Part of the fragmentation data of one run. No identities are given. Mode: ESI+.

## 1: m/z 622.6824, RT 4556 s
[
{267.330, 6}
{300.361, 11}
{604.808, 100}
{605.640, 4}
]

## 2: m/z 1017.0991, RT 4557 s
[
{243.193, 3}
{653.795, 2}
{663.953, 2}
{718.649, 3}
{934.221, 2}
{955.094, 2}
{957.830, 3}
{960.185, 2}
{962.201, 2}
{964.470, 2}
{983.288, 4}
{999.743, 5}
{1000.491, 25}
{1001.269, 100}
]

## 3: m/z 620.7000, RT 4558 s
[
{602.671, 100}
]

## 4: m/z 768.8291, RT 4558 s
[
{530.564, 1}
{558.596, 1}
{637.703, 1}
{768.830, 100}
]

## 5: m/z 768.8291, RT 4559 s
[
{627.657, 16}
{636.845, 21}
{637.874, 100}
{751.874, 16}
]

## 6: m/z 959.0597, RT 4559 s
[
{604.656, 7}
{632.829, 9}
{650.924, 5}
{660.774, 13}
{688.970, 4}
{899.623, 4}
{900.399, 8}
{901.930, 7}
{924.258, 5}
{925.089, 17}
{926.166, 3}
{941.288, 21}
{942.245, 46}
{943.153, 100}
]

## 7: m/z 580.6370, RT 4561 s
[
{268.323, 8}
{300.343, 6}
{562.743, 100}
{563.763, 56}
]

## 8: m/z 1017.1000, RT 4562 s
[
{982.398, 3}
{1000.217, 100}
{1001.116, 3}
]

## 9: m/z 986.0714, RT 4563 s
[
{95.085, 10}
{97.101, 6}
{106.062, 3}
{109.101, 9}
{111.117, 7}
{123.116, 5}
{137.132, 4}
{141.912, 3}
{149.133, 3}
{300.324, 8}
{425.261, 3}
{486.409, 3}
{779.356, 3}
{986.082, 100}
]

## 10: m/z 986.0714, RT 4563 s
[
{603.686, 13}
{631.796, 4}
{659.895, 4}
{687.701, 19}
{715.863, 4}
{927.383, 5}
{929.096, 6}
{943.749, 4}
{951.271, 7}
{952.277, 13}
{968.223, 24}
{969.249, 62}
{970.192, 100}
{970.887, 4}
]

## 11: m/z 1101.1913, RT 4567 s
[
{605.644, 15}
{689.835, 46}
{715.852, 24}
{717.751, 14}
{799.901, 17}
{801.992, 47}
{828.001, 22}
{1038.414, 11}
{1046.277, 10}
{1048.306, 18}
{1066.410, 57}
{1082.384, 15}
{1083.410, 74}
{1084.370, 100}
]

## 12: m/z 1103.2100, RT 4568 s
[
{770.760, 13}
{850.527, 15}
{921.161, 11}
{991.013, 10}
{1001.040, 25}
{1005.093, 11}
{1027.647, 14}
{1047.174, 52}
{1048.269, 17}
{1054.311, 14}
{1059.459, 18}
{1073.931, 14}
{1083.400, 11}
{1085.355, 100}
]

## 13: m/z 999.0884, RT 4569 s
[
{620.877, 7}
{662.901, 5}
{901.222, 8}
{938.964, 8}
{939.995, 6}
{941.111, 14}
{942.237, 5}
{943.240, 6}
{957.110, 12}
{963.204, 7}
{964.289, 23}
{967.121, 6}
{981.207, 100}
{982.218, 46}
]

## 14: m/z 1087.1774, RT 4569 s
[
{170.037, 5}
{184.073, 100}
{203.141, 6}
{245.772, 5}
{308.042, 5}
{308.196, 4}
{520.034, 6}
{528.523, 5}
{666.206, 5}
{724.967, 5}
{785.997, 5}
{878.586, 6}
{935.716, 4}
{1069.769, 5}
]

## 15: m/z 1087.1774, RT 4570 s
[
{762.859, 6}
{816.457, 5}
{834.349, 7}
{1002.399, 7}
{1029.294, 6}
{1031.361, 5}
{1034.295, 9}
{1041.346, 4}
{1045.314, 5}
{1050.765, 7}
{1052.192, 100}
{1057.744, 5}
{1069.179, 74}
{1070.199, 65}
]

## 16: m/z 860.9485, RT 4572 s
[
{272.294, 1}
{282.315, 3}
{296.330, 7}
{300.325, 27}
{328.357, 2}
{338.377, 2}
{352.393, 4}
{356.388, 15}
{842.939, 4}
{860.949, 100}
]

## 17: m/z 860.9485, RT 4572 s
[
{296.357, 11}
{843.183, 100}
{844.147, 17}
]

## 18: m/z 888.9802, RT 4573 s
[
{268.300, 1}
{272.294, 3}
{282.315, 1}
{296.330, 3}
{300.325, 11}
{310.346, 1}
{324.362, 2}
{328.357, 10}
{338.377, 2}
{352.393, 4}
{356.388, 16}
{384.419, 1}
{870.972, 4}
{888.981, 100}
]

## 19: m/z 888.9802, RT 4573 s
[
{272.301, 5}
{296.320, 4}
{300.335, 27}
{338.414, 6}
{356.343, 61}
{871.127, 100}
{872.143, 22}
]

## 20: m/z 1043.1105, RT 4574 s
[
{622.843, 9}
{687.833, 4}
{715.945, 4}
{743.868, 4}
{790.531, 5}
{930.198, 4}
{969.220, 6}
{983.266, 4}
{987.262, 4}
{990.170, 17}
{1008.187, 100}
{1009.020, 9}
{1025.193, 83}
{1026.289, 83}
]

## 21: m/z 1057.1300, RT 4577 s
[
{594.783, 4}
{944.236, 3}
{1004.376, 2}
{1022.228, 5}
{1039.370, 13}
{1040.274, 100}
]

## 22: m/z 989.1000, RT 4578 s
[
{95.085, 62}
{97.101, 95}
{109.101, 44}
{111.117, 57}
{153.102, 48}
{325.134, 44}
{373.394, 41}
{433.990, 44}
{468.835, 49}
{482.901, 41}
{570.085, 40}
{699.101, 46}
{890.948, 65}
{891.941, 100}
]

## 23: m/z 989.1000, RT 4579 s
[
{577.584, 8}
{605.783, 4}
{688.733, 3}
{689.777, 10}
{891.189, 4}
{892.344, 3}
{904.059, 3}
{929.244, 4}
{933.211, 3}
{953.897, 6}
{970.559, 21}
{971.383, 43}
{972.172, 100}
{972.911, 4}
]

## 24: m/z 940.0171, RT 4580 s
[
{547.739, 9}
{642.902, 9}
{643.864, 8}
{729.901, 7}
{757.986, 8}
{771.979, 9}
{814.085, 10}
{828.102, 7}
{856.073, 8}
{870.038, 11}
{884.182, 10}
{913.234, 14}
{921.189, 10}
{922.179, 100}
]

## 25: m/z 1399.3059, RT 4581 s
[
{614.769, 7}
{693.919, 5}
{825.801, 8}
{833.068, 5}
{848.108, 9}
{1027.056, 6}
{1054.640, 7}
{1091.162, 9}
{1191.332, 6}
{1227.616, 8}
{1340.679, 12}
{1382.805, 18}
{1383.638, 100}
{1384.479, 9}
]

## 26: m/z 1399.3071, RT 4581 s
[
{409.698, 8}
{435.528, 7}
{627.690, 7}
{815.963, 7}
{849.765, 7}
{892.121, 6}
{966.309, 7}
{1022.167, 9}
{1028.179, 8}
{1147.185, 7}
{1158.310, 10}
{1286.526, 6}
{1381.697, 14}
{1382.483, 100}
]

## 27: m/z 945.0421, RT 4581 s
[
{97.101, 8}
{101.978, 4}
{111.116, 6}
{139.144, 4}
{221.986, 4}
{258.294, 4}
{356.387, 7}
{473.538, 4}
{679.415, 4}
{823.676, 4}
{830.749, 4}
{898.332, 4}
{927.030, 8}
{945.051, 100}
]

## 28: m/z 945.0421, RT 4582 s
[
{604.755, 3}
{884.445, 2}
{885.196, 2}
{886.944, 2}
{910.019, 3}
{927.143, 39}
{928.112, 100}
{928.957, 4}
]

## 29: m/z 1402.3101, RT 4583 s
[
{507.504, 8}
{1134.272, 9}
{1161.425, 12}
{1229.015, 8}
{1298.710, 8}
{1303.461, 9}
{1342.765, 27}
{1343.815, 15}
{1344.650, 15}
{1365.968, 8}
{1366.675, 11}
{1383.712, 45}
{1384.670, 83}
{1385.439, 100}
]

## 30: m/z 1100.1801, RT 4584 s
[
{606.803, 6}
{1016.121, 6}
{1040.001, 11}
{1041.130, 21}
{1044.271, 10}
{1054.550, 6}
{1058.283, 12}
{1063.922, 7}
{1065.198, 50}
{1065.965, 7}
{1068.456, 10}
{1081.472, 19}
{1082.381, 100}
{1083.405, 90}
]

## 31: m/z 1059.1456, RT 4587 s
[
{1007.467, 3}
{1025.333, 5}
{1042.143, 18}
{1043.411, 100}
{1044.327, 2}
]

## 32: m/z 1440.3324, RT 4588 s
[
{836.930, 40}
{862.241, 22}
{879.255, 27}
{889.302, 59}
{890.412, 51}
{1179.316, 30}
{1354.788, 22}
{1366.383, 27}
{1367.420, 29}
{1381.653, 38}
{1383.671, 71}
{1384.650, 28}
{1422.903, 84}
{1423.805, 100}
]

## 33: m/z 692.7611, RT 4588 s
[
{184.073, 1}
{282.315, 11}
{338.377, 2}
{352.393, 31}
{356.388, 5}
{366.408, 2}
{380.424, 31}
{384.419, 3}
{492.550, 4}
{520.580, 5}
{522.597, 2}
{538.590, 2}
{674.752, 23}
{692.763, 100}
]

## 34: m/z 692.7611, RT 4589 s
[
{282.331, 19}
{296.340, 4}
{356.428, 7}
{492.666, 12}
{520.715, 29}
{522.726, 13}
{538.680, 9}
{562.849, 3}
{674.890, 100}
{675.892, 62}
]

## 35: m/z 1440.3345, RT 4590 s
[
{832.886, 22}
{853.665, 24}
{862.952, 27}
{878.967, 21}
{889.216, 65}
{905.330, 25}
{1379.392, 22}
{1380.709, 23}
{1382.214, 56}
{1384.497, 23}
{1408.565, 26}
{1421.569, 42}
{1422.694, 100}
{1423.535, 21}
]

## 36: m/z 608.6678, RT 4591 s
[
{296.385, 19}
{352.470, 25}
{590.810, 100}
{591.797, 39}
]

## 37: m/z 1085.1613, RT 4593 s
[
{833.620, 4}
{1012.336, 7}
{1026.335, 3}
{1030.248, 2}
{1033.336, 15}
{1050.312, 7}
{1051.329, 100}
{1052.390, 2}
{1056.313, 2}
{1068.331, 20}
{1069.377, 46}
]

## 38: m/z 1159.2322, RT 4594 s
[
{851.121, 13}
{902.205, 9}
{905.980, 7}
{939.130, 7}
{997.175, 8}
{1061.309, 16}
{1103.319, 10}
{1104.576, 9}
{1106.548, 7}
{1115.399, 11}
{1121.383, 11}
{1124.490, 13}
{1141.413, 100}
{1142.292, 14}
]

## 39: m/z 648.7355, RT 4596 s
[
{340.393, 1}
{648.736, 100}
]

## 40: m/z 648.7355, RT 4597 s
[
{630.782, 100}
]

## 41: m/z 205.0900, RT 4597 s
[
{104.946, 9}
{109.111, 15}
{117.155, 5}
{122.093, 4}
{135.171, 15}
{145.071, 14}
{146.988, 25}
{148.887, 100}
{161.160, 21}
{162.959, 69}
{164.208, 11}
{169.155, 12}
{187.151, 50}
{188.125, 20}
]

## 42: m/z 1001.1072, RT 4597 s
[
{123.117, 6}
{140.143, 6}
{169.169, 9}
{174.090, 4}
{349.367, 4}
{433.970, 5}
{1001.099, 100}
]

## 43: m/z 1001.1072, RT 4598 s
[
{744.962, 9}
{903.153, 10}
{941.846, 10}
{943.241, 10}
{955.400, 8}
{956.994, 20}
{958.744, 11}
{965.113, 13}
{966.290, 24}
{967.362, 10}
{971.271, 12}
{983.136, 74}
{984.178, 100}
{985.017, 13}
]

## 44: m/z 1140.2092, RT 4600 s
[
{447.788, 7}
{508.797, 6}
{869.446, 7}
{873.226, 10}
{888.937, 7}
{1045.337, 8}
{1081.394, 17}
{1085.353, 13}
{1105.624, 9}
{1106.485, 10}
{1107.508, 9}
{1123.430, 100}
{1124.315, 19}
{1138.428, 8}
]

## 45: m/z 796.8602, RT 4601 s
[
{795.850, 19}
{796.292, 1}
{796.361, 1}
{796.430, 1}
{796.495, 1}
{796.566, 1}
{796.627, 1}
{796.861, 100}
{797.111, 1}
{797.175, 1}
{797.246, 1}
{797.309, 1}
]

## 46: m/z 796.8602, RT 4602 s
[
{523.550, 12}
{664.907, 22}
{665.821, 100}
]

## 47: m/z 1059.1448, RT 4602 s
[
{119.139, 8}
{177.071, 8}
{184.073, 100}
{201.126, 29}
{237.966, 9}
{263.326, 9}
{280.771, 8}
{489.909, 7}
{522.625, 10}
{589.996, 10}
{754.073, 8}
{868.520, 8}
{1059.142, 50}
]

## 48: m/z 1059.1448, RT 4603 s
[
{1006.236, 2}
{1024.358, 3}
{1040.843, 3}
{1042.217, 100}
{1042.971, 2}
]

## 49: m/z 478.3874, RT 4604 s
[
{267.267, 7}
{337.377, 13}
{380.397, 6}
{418.182, 16}
{419.227, 13}
{420.289, 11}
{433.317, 10}
{436.392, 10}
{442.502, 7}
{443.375, 10}
{459.556, 20}
{460.430, 100}
{461.372, 53}
{462.430, 8}
]

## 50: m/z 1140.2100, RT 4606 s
[
{425.478, 7}
{922.932, 8}
{1053.497, 6}
{1080.094, 16}
{1082.261, 6}
{1084.384, 41}
{1096.502, 11}
{1105.189, 5}
{1106.468, 6}
{1107.645, 10}
{1108.550, 8}
{1110.563, 8}
{1122.334, 100}
{1123.229, 20}
]

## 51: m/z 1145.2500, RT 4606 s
[
{124.846, 74}
{272.841, 77}
{276.956, 77}
{310.310, 90}
{441.242, 95}
{503.901, 71}
{551.629, 85}
{552.675, 74}
{555.287, 74}
{569.760, 77}
{609.503, 100}
{707.639, 92}
{803.539, 78}
{892.443, 90}
]

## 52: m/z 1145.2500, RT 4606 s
[
{608.814, 10}
{808.484, 12}
{891.785, 13}
{892.833, 74}
{893.597, 13}
{935.299, 13}
{1089.448, 40}
{1090.200, 57}
{1099.238, 10}
{1101.521, 9}
{1107.396, 12}
{1115.089, 10}
{1127.372, 100}
{1128.247, 11}
]

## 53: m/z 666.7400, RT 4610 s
[
{647.975, 100}
{648.971, 17}
]

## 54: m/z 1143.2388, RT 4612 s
[
{556.633, 12}
{606.789, 27}
{675.561, 12}
{808.814, 12}
{844.196, 12}
{891.631, 14}
{1046.171, 14}
{1086.010, 12}
{1087.121, 16}
{1087.894, 15}
{1099.247, 13}
{1108.446, 17}
{1125.418, 100}
{1126.414, 18}
]

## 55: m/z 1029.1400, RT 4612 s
[
{103.088, 5}
{106.910, 5}
{154.051, 4}
{184.074, 9}
{284.992, 4}
{432.291, 4}
{641.769, 4}
{648.676, 4}
{657.620, 4}
{712.561, 5}
{768.677, 5}
{947.643, 4}
{1011.102, 5}
{1029.132, 100}
]

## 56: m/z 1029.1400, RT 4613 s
[
{370.433, 8}
{687.396, 10}
{789.119, 8}
{931.232, 6}
{969.093, 14}
{970.070, 6}
{971.338, 9}
{987.097, 12}
{989.544, 7}
{993.090, 12}
{994.287, 18}
{1010.384, 20}
{1011.298, 97}
{1012.202, 100}
]

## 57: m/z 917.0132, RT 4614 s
[
{282.315, 2}
{296.330, 3}
{298.310, 1}
{300.325, 14}
{328.357, 1}
{338.377, 3}
{352.393, 6}
{356.388, 27}
{357.389, 1}
{899.004, 4}
{917.014, 100}
]

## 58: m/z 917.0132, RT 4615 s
[
{300.359, 34}
{338.395, 13}
{356.435, 100}
{882.170, 6}
{898.232, 8}
{899.165, 97}
{900.167, 91}
]

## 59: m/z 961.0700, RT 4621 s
[
{577.668, 4}
{646.842, 5}
{647.988, 14}
{648.916, 6}
{661.835, 10}
{687.836, 5}
{901.175, 5}
{915.053, 4}
{925.959, 44}
{927.016, 4}
{942.291, 35}
{943.394, 58}
{944.098, 100}
{945.053, 10}
]

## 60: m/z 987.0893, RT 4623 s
[
{211.195, 3}
{674.765, 2}
{687.923, 4}
{941.603, 4}
{952.227, 4}
{968.136, 8}
{969.276, 38}
{970.201, 100}
{971.112, 2}
]

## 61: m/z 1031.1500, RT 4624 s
[
{171.112, 17}
{184.073, 100}
{205.078, 16}
{246.177, 18}
{247.995, 16}
{323.821, 16}
{336.909, 16}
{468.524, 15}
{498.982, 13}
{528.733, 16}
{640.045, 17}
{834.522, 16}
{965.308, 15}
]

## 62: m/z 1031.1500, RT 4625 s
[
{803.218, 17}
{917.056, 10}
{933.317, 13}
{968.112, 14}
{970.564, 16}
{973.174, 17}
{986.577, 14}
{995.206, 18}
{996.301, 13}
{1001.301, 12}
{1003.374, 10}
{1012.578, 24}
{1013.264, 100}
{1014.332, 65}
]

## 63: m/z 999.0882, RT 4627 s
[
{647.804, 6}
{731.954, 7}
{901.097, 8}
{912.483, 8}
{939.101, 11}
{940.959, 11}
{942.042, 7}
{953.164, 7}
{963.312, 8}
{964.227, 20}
{969.147, 6}
{981.237, 100}
{982.209, 92}
{983.016, 6}
]

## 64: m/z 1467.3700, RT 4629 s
[
{625.829, 12}
{815.995, 9}
{862.838, 11}
{886.045, 9}
{905.140, 16}
{906.009, 48}
{907.122, 10}
{994.331, 9}
{1096.431, 9}
{1272.245, 11}
{1407.717, 14}
{1448.815, 26}
{1449.796, 38}
{1450.662, 100}
]

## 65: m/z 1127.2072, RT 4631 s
[
{538.903, 18}
{784.773, 8}
{803.034, 5}
{814.868, 5}
{825.224, 9}
{896.821, 5}
{1025.160, 6}
{1053.479, 15}
{1067.280, 16}
{1091.348, 5}
{1093.456, 6}
{1099.233, 8}
{1109.466, 100}
{1110.476, 13}
]

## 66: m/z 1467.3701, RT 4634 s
[
{545.699, 12}
{655.862, 11}
{682.944, 11}
{866.735, 12}
{889.149, 15}
{917.120, 10}
{943.029, 12}
{1109.578, 11}
{1296.380, 12}
{1366.600, 12}
{1383.915, 12}
{1394.914, 23}
{1451.610, 21}
{1452.791, 100}
]

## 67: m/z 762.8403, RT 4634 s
[
{184.073, 52}
{185.076, 11}
{186.077, 4}
{300.325, 7}
{338.377, 6}
{356.388, 100}
{762.844, 19}
]

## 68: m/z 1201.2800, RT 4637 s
[
{577.590, 8}
{889.865, 11}
{906.555, 9}
{949.854, 13}
{1011.481, 7}
{1116.289, 7}
{1137.321, 8}
{1141.212, 22}
{1148.688, 10}
{1165.620, 10}
{1183.366, 100}
{1184.295, 15}
{1185.395, 11}
{1196.762, 10}
]

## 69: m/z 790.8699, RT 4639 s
[
{121.028, 2}
{184.073, 16}
{185.077, 3}
{282.315, 3}
{300.325, 100}
{338.377, 14}
{534.597, 3}
{772.856, 2}
{790.874, 53}
]

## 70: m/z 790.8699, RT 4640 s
[
{300.314, 100}
{301.143, 2}
{338.376, 4}
{605.641, 17}
{772.897, 7}
{773.904, 7}
]

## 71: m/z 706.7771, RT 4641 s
[
{183.982, 5}
{282.329, 37}
{296.361, 7}
{300.367, 7}
{338.392, 67}
{538.698, 8}
{548.757, 13}
{576.730, 100}
{577.692, 7}
{578.778, 21}
{594.771, 24}
{662.875, 4}
{688.801, 6}
{689.719, 4}
]

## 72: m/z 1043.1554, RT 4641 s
[
{95.085, 6}
{123.116, 9}
{140.142, 7}
{169.169, 9}
{184.073, 5}
{203.256, 5}
{219.215, 5}
{276.141, 5}
{300.324, 10}
{449.212, 5}
{597.516, 5}
{641.533, 6}
{797.619, 6}
{1043.143, 100}
]

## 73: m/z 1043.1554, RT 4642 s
[
{705.153, 6}
{747.745, 9}
{790.691, 6}
{871.827, 8}
{945.417, 11}
{983.190, 6}
{987.311, 7}
{990.231, 11}
{998.085, 9}
{1000.524, 6}
{1007.416, 6}
{1008.357, 23}
{1025.224, 100}
{1026.326, 99}
]

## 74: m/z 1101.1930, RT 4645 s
[
{1048.435, 2}
{1066.271, 3}
{1082.768, 2}
{1084.287, 100}
]

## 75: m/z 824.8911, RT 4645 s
[
{823.881, 19}
{824.278, 1}
{824.349, 1}
{824.421, 1}
{824.492, 1}
{824.563, 1}
{824.635, 1}
{824.892, 100}
{825.139, 1}
{825.207, 1}
{825.280, 1}
{825.351, 1}
]

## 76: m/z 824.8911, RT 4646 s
[
{551.638, 100}
]

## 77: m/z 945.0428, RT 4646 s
[
{206.842, 3}
{245.146, 4}
{283.323, 3}
{356.386, 9}
{398.075, 3}
{399.337, 3}
{428.280, 3}
{464.201, 4}
{511.993, 3}
{871.559, 3}
{927.036, 3}
{945.045, 100}
]

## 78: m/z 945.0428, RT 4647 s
[
{622.320, 2}
{782.761, 4}
{783.794, 2}
{885.280, 5}
{886.268, 2}
{899.435, 2}
{909.972, 4}
{926.381, 2}
{927.361, 25}
{928.232, 100}
]

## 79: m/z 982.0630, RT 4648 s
[
{393.441, 7}
{673.681, 6}
{684.895, 6}
{686.079, 6}
{758.043, 6}
{842.069, 8}
{856.077, 6}
{898.201, 9}
{923.073, 7}
{924.045, 13}
{926.315, 8}
{955.220, 14}
{964.187, 100}
{965.233, 27}
]

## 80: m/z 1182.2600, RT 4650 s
[
{899.031, 6}
{1079.380, 10}
{1084.155, 7}
{1094.263, 6}
{1097.518, 8}
{1098.267, 6}
{1122.393, 11}
{1123.364, 7}
{1124.430, 6}
{1126.537, 16}
{1134.201, 6}
{1146.314, 6}
{1164.501, 100}
{1165.782, 21}
]

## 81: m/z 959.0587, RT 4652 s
[
{111.117, 1}
{115.040, 1}
{161.819, 1}
{195.031, 1}
{273.325, 1}
{443.338, 1}
{570.522, 1}
{646.721, 8}
{647.725, 1}
{858.844, 1}
{921.872, 1}
{941.056, 3}
{942.055, 2}
{959.061, 100}
]

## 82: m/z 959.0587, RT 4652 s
[
{603.763, 4}
{631.800, 3}
{646.889, 10}
{647.847, 10}
{659.692, 10}
{687.789, 4}
{874.047, 3}
{899.187, 5}
{913.246, 3}
{924.200, 7}
{940.679, 11}
{941.299, 57}
{942.203, 100}
{943.198, 3}
]

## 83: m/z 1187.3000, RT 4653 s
[
{763.853, 8}
{838.788, 16}
{904.025, 8}
{941.365, 8}
{1069.044, 9}
{1126.839, 27}
{1127.961, 14}
{1129.437, 14}
{1131.320, 23}
{1132.326, 52}
{1151.594, 14}
{1156.627, 8}
{1169.422, 100}
{1170.509, 12}
]

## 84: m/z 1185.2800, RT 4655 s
[
{606.815, 31}
{680.026, 17}
{863.086, 14}
{997.678, 19}
{1038.281, 14}
{1100.377, 16}
{1109.405, 22}
{1126.012, 22}
{1127.545, 18}
{1128.423, 26}
{1143.430, 26}
{1149.811, 18}
{1167.370, 100}
{1168.418, 63}
]

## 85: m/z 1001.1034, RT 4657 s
[
{540.976, 5}
{733.231, 10}
{838.997, 5}
{888.166, 8}
{915.963, 7}
{939.075, 6}
{941.714, 22}
{942.930, 6}
{955.290, 17}
{962.137, 7}
{966.336, 8}
{983.135, 100}
{984.251, 67}
{985.010, 13}
]

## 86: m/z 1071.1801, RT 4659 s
[
{184.073, 8}
{192.890, 3}
{270.076, 4}
{362.257, 3}
{386.717, 3}
{435.255, 3}
{480.130, 3}
{718.544, 4}
{737.787, 4}
{829.415, 3}
{1071.180, 100}
]

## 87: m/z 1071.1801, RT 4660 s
[
{592.833, 7}
{733.859, 6}
{815.687, 6}
{1010.684, 20}
{1011.302, 10}
{1012.075, 7}
{1013.224, 7}
{1025.227, 6}
{1036.192, 16}
{1041.486, 6}
{1053.096, 100}
{1053.722, 15}
{1054.383, 92}
{1055.204, 8}
]

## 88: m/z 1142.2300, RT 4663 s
[
{536.775, 11}
{595.009, 19}
{595.935, 31}
{904.313, 13}
{988.376, 10}
{1030.383, 14}
{1066.430, 10}
{1080.828, 11}
{1084.326, 17}
{1098.771, 13}
{1100.504, 13}
{1107.503, 23}
{1124.408, 100}
{1125.512, 47}
]

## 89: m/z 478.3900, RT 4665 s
[
{97.100, 5}
{102.127, 4}
{106.947, 4}
{109.101, 5}
{123.116, 4}
{160.950, 4}
{167.993, 6}
{304.904, 13}
{322.913, 31}
{337.276, 4}
{360.837, 23}
{418.853, 7}
{419.851, 100}
{437.859, 4}
]

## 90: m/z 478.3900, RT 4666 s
[
{323.296, 9}
{334.216, 7}
{337.335, 12}
{393.405, 17}
{418.410, 18}
{419.357, 21}
{420.345, 28}
{421.392, 13}
{442.259, 9}
{443.382, 21}
{460.518, 100}
{461.521, 83}
{462.500, 7}
{469.564, 20}
]

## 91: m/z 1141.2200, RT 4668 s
[
{546.944, 12}
{594.862, 27}
{746.689, 9}
{857.288, 9}
{1027.495, 10}
{1028.348, 20}
{1081.421, 24}
{1097.275, 9}
{1100.283, 15}
{1105.818, 13}
{1113.474, 12}
{1123.496, 100}
{1124.400, 41}
{1125.344, 26}
]

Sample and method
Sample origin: Homo sapiens
Acquired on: LTQ Orbitrap Velos
Study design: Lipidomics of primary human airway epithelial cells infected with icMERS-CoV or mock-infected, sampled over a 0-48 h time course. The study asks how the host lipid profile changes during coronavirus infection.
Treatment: mock infection
Material: primary human airway epithelial cells
Time: 48 h
Method: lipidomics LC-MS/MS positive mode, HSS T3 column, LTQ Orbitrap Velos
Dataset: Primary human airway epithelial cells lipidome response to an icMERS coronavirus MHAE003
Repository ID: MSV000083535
